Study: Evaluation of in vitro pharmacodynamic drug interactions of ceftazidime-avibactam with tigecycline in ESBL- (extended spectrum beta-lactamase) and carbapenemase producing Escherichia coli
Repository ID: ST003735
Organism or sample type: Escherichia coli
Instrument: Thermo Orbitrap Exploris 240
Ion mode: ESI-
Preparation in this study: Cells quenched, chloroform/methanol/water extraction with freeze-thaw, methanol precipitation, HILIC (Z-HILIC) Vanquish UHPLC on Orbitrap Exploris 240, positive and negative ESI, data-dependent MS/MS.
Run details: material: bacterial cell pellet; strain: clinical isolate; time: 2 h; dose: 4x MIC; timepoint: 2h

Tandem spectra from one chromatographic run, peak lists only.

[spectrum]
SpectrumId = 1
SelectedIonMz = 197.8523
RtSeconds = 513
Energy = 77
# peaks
52.7660, 8 / 61.9885, 100 / 70.2821, 8 /
97.2986, 8 / 101.3774, 10 / 115.5767, 9 /
116.6082, 8

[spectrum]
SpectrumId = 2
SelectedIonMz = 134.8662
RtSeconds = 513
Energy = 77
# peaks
99.9259, 6 / 107.1038, 2 / 134.8656, 100

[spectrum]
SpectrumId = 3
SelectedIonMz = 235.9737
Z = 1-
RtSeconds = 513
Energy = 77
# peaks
55.1724, 9 / 59.0139, 100 / 92.1253, 9 /
176.9636, 9

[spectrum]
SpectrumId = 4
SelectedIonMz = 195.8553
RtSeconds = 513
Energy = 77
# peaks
61.9885, 100 / 67.8678, 9 / 68.3647, 8 /
89.7677, 8 / 94.2886, 9 / 114.9157, 9 /
131.6895, 9

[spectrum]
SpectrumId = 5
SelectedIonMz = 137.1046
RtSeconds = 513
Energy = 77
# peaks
114.3067, 11 / 137.1047, 100

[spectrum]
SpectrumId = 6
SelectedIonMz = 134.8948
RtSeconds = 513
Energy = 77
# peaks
42.5380, 5 / 59.5987, 6 / 81.8113, 6 /
99.9263, 12 / 132.2724, 6 / 134.8947, 100

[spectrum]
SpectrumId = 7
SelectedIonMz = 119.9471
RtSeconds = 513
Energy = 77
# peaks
45.9937, 8 / 61.0204, 6 / 61.9885, 100

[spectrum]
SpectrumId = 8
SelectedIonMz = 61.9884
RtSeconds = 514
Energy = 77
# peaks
45.9935, 6 / 61.9884, 100

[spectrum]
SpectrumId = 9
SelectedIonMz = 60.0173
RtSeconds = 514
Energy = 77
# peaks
60.0173, 100

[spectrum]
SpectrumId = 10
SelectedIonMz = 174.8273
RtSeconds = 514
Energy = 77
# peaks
45.7757, 8 / 91.4004, 7 / 107.8056, 7 /
163.6968, 7 / 174.8286, 100

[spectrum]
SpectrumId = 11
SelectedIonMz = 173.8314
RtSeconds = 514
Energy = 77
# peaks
57.9044, 49 / 146.8769, 53 / 160.9174, 45 /
173.8314, 100

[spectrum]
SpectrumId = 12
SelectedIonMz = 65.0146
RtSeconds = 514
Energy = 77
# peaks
62.4526, 8 / 65.0146, 100
